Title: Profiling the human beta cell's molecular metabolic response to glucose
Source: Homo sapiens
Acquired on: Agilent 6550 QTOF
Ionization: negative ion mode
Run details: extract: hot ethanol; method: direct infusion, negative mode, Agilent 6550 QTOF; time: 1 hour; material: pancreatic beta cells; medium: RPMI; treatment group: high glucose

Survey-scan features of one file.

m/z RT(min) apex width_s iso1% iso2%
87.004 0.40 1.4e4 17 - -
140.019 0.42 6.2e4 18 - -
99.971 0.42 3.2e4 17 - -
279.232 0.42 1.8e4 13 23 -
469.943 0.43 2.4e4 17 - -
226.013 0.43 1.3e4 14 - -
453.949 0.43 9.8e3 15 - -
129.092 0.43 9.4e3 17 - -
241.055 0.43 8.8e3 16 20 -
78.965 0.45 7.5e4 19 - -
940.000 0.46 4.1e5 18 19 3
229.922 0.46 2.0e4 17 - -
130.992 0.46 1.7e4 18 - -
131.929 0.49 1.0e4 16 - -
98.972 0.50 5.3e5 17 - -
581.957 0.50 2.9e4 17 - -
245.917 0.50 2.6e4 17 - -
357.930 0.51 4.4e4 18 - -
152.992 0.51 2.6e4 9 - -
102.964 0.51 1.5e4 10 - -
200.892 0.51 9.8e3 6 - -
100.967 0.52 4.3e5 10 - -
168.972 0.52 2.4e5 6 - -
97.975 0.52 1.3e4 17 - -
151.995 0.52 1.3e4 9 - -
345.087 0.55 4.4e4 3 - -
367.104 0.55 2.6e4 2 - -
497.172 0.56 1.2e6 11 27 14
259.074 0.56 9.8e5 12 12 6
279.080 0.56 8.2e5 12 12 5
237.228 0.56 4.5e5 10 - -
237.247 0.56 4.1e5 10 - -
237.071 0.56 3.8e5 9 7 -
475.190 0.56 3.4e5 4 - -
238.172 0.56 3.3e5 9 - -
321.067 0.56 3.2e5 12 18 -
363.055 0.56 2.5e5 11 10 -
257.057 0.56 2.3e5 12 10 -
301.061 0.56 2.3e5 12 10 -
417.154 0.56 2.2e5 12 17 -
146.046 0.56 1.6e5 12 - -
581.147 0.56 1.3e5 4 21 -
168.028 0.56 1.2e5 12 - -
242.080 0.56 1.0e5 12 - -
385.037 0.56 1.0e5 9 - -
885.548 0.56 9.5e4 8 46 23
597.119 0.56 9.2e4 9 20 34
623.135 0.56 8.6e4 4 - -
757.251 0.56 8.1e4 3 - -
235.076 0.56 7.1e4 12 - -
343.049 0.56 7.0e4 10 - -
665.123 0.56 6.0e4 4 - -
722.511 0.56 5.2e4 10 45 -
180.934 0.56 4.7e4 4 - -
540.052 0.56 4.7e4 4 - -
750.542 0.56 4.7e4 10 46 -
707.112 0.56 4.3e4 8 - -
210.016 0.56 4.2e4 10 - -
774.602 0.56 4.2e4 8 47 -
798.581 0.56 4.2e4 4 49 -
796.564 0.56 3.9e4 13 48 -
222.922 0.56 3.9e4 3 - -
207.081 0.56 3.9e4 12 - -
172.036 0.56 3.8e4 12 - -
113.024 0.56 3.8e4 12 - -
748.526 0.56 3.7e4 10 - -
824.596 0.56 3.6e4 4 51 -
564.343 0.56 3.4e4 12 - -
536.503 0.56 3.3e4 10 - -
193.065 0.56 3.1e4 10 - -
742.537 0.56 3.0e4 10 - -
415.070 0.56 2.9e4 10 - -
561.141 0.56 2.9e4 3 - -
744.552 0.56 2.7e4 9 - -
776.559 0.56 2.6e4 11 - -
219.080 0.56 2.5e4 10 - -
778.574 0.56 2.5e4 12 - -
822.577 0.56 2.5e4 11 - -
861.547 0.56 2.5e4 8 76 -
749.100 0.56 2.3e4 8 - -
773.532 0.56 2.2e4 8 - -
741.571 0.56 2.1e4 2 - -
768.547 0.56 2.0e4 9 - -
231.098 0.56 1.9e4 11 - -
848.595 0.56 1.9e4 3 - -
747.516 0.56 1.9e4 9 - -
772.567 0.56 1.8e4 2 - -
771.518 0.56 1.8e4 8 - -
252.004 0.56 1.8e4 10 - -
305.077 0.56 1.7e4 3 - -
749.520 0.56 1.7e4 9 - -
752.556 0.56 1.7e4 11 - -
175.061 0.56 1.6e4 10 - -
159.077 0.56 1.6e4 12 - -
746.510 0.56 1.6e4 9 - -
238.097 0.57 1.5e6 14 - -
239.091 0.57 1.4e6 12 19 3
612.344 0.57 1.1e6 12 44 12
375.248 0.57 9.7e5 13 16 -
237.182 0.57 7.4e5 11 - -
174.041 0.57 6.6e5 10 8 -
337.038 0.57 2.2e5 9 11 34
374.342 0.57 2.2e5 11 - -
405.043 0.57 1.8e5 11 11 -
513.145 0.57 1.6e5 9 22 18
191.020 0.57 1.6e5 9 - -
379.027 0.57 1.5e5 9 10 -
421.015 0.57 1.4e5 9 10 27
555.130 0.57 1.4e5 9 18 39
396.226 0.57 1.3e5 10 25 -
447.031 0.57 1.2e5 9 - -
128.035 0.57 1.0e5 11 - -
463.003 0.57 9.8e4 9 - -
275.047 0.57 8.5e4 11 - -
147.030 0.57 7.7e4 11 - -
639.107 0.57 7.0e4 9 - -
489.019 0.57 7.0e4 9 - -
401.009 0.57 6.1e4 9 - -
427.025 0.57 6.1e4 9 - -
531.007 0.57 5.9e4 9 - -
197.808 0.57 5.2e4 4 - -
681.095 0.57 5.1e4 9 - -
102.056 0.57 4.5e4 12 - -
723.084 0.57 4.4e4 9 - -
160.842 0.57 4.2e4 4 - -
902.366 0.57 4.0e4 12 35 -
162.839 0.57 4.0e4 4 - -
442.997 0.57 4.0e4 9 - -
195.811 0.57 3.6e4 3 - -
88.040 0.57 3.4e4 9 - -
655.078 0.57 3.4e4 9 - -
235.448 0.57 3.3e4 7 - -
820.563 0.57 3.1e4 9 53 -
129.019 0.57 3.0e4 10 - -
766.536 0.57 2.9e4 11 57 -
739.055 0.57 2.9e4 9 - -
101.024 0.57 2.9e4 10 - -
697.067 0.57 2.9e4 9 - -
572.995 0.57 2.9e4 9 - -
765.072 0.57 2.7e4 9 - -
59.014 0.57 2.7e4 12 - -
469.013 0.57 2.6e4 9 - -
511.002 0.57 2.3e4 9 - -
153.869 0.57 2.3e4 3 - -
111.008 0.57 2.3e4 9 - -
641.104 0.57 2.2e4 9 - -
85.029 0.57 2.1e4 12 - -
817.208 0.57 2.0e4 8 - -
226.966 0.57 2.0e4 9 - -
71.014 0.57 1.9e4 9 - -
614.983 0.57 1.8e4 9 - -
273.031 0.57 1.7e4 11 - -
719.485 0.57 1.7e4 9 - -
745.501 0.57 1.6e4 9 - -
145.014 0.57 1.6e4 10 - -
883.534 0.57 1.5e4 9 - -
857.518 0.57 1.4e4 4 - -
725.080 0.57 1.4e4 9 - -
731.521 0.57 1.4e4 4 - -
703.490 0.57 1.3e4 9 - -
161.045 0.57 1.3e4 12 - -
844.562 0.57 1.2e4 4 - -
188.056 0.58 2.8e5 8 10 -
232.083 0.58 1.3e5 7 - -
785.473 0.58 8.9e4 6 51 42
504.991 0.58 8.1e4 9 - -
130.051 0.58 6.5e4 10 - -
546.980 0.58 6.3e4 9 - -
230.067 0.58 4.7e4 7 - -
218.067 0.58 4.3e4 8 - -
464.275 0.58 3.4e4 9 - -
630.957 0.58 3.4e4 9 - -
571.103 0.58 3.0e4 7 - -
465.000 0.58 2.7e4 9 - -
682.589 0.58 2.6e4 8 50 -
526.974 0.58 2.3e4 9 - -
564.948 0.58 2.3e4 7 - -
657.075 0.58 2.2e4 7 - -
500.957 0.58 2.1e4 7 - -
144.066 0.58 2.0e4 9 - -
781.043 0.58 1.9e4 7 - -
741.051 0.58 1.7e4 8 - -
114.019 0.58 1.6e4 9 - -
818.544 0.58 1.5e4 7 - -
573.101 0.58 1.5e4 6 - -
319.031 0.58 1.4e4 9 - -
209.155 0.58 1.4e4 12 - -
823.032 0.58 1.4e4 7 - -
410.223 0.60 1.3e6 9 36 49
283.264 0.60 5.1e5 13 21 2
311.024 0.60 2.0e5 6 11 45
89.024 0.60 1.5e5 10 - -
435.957 0.60 1.1e5 8 - -
572.480 0.60 8.4e4 7 37 32
613.089 0.60 8.2e4 8 23 69
478.974 0.60 6.3e4 9 - -
249.080 0.60 5.6e4 8 - -
179.056 0.60 5.3e4 8 - -
480.970 0.60 5.2e4 9 - -
244.912 0.60 5.2e4 9 - -
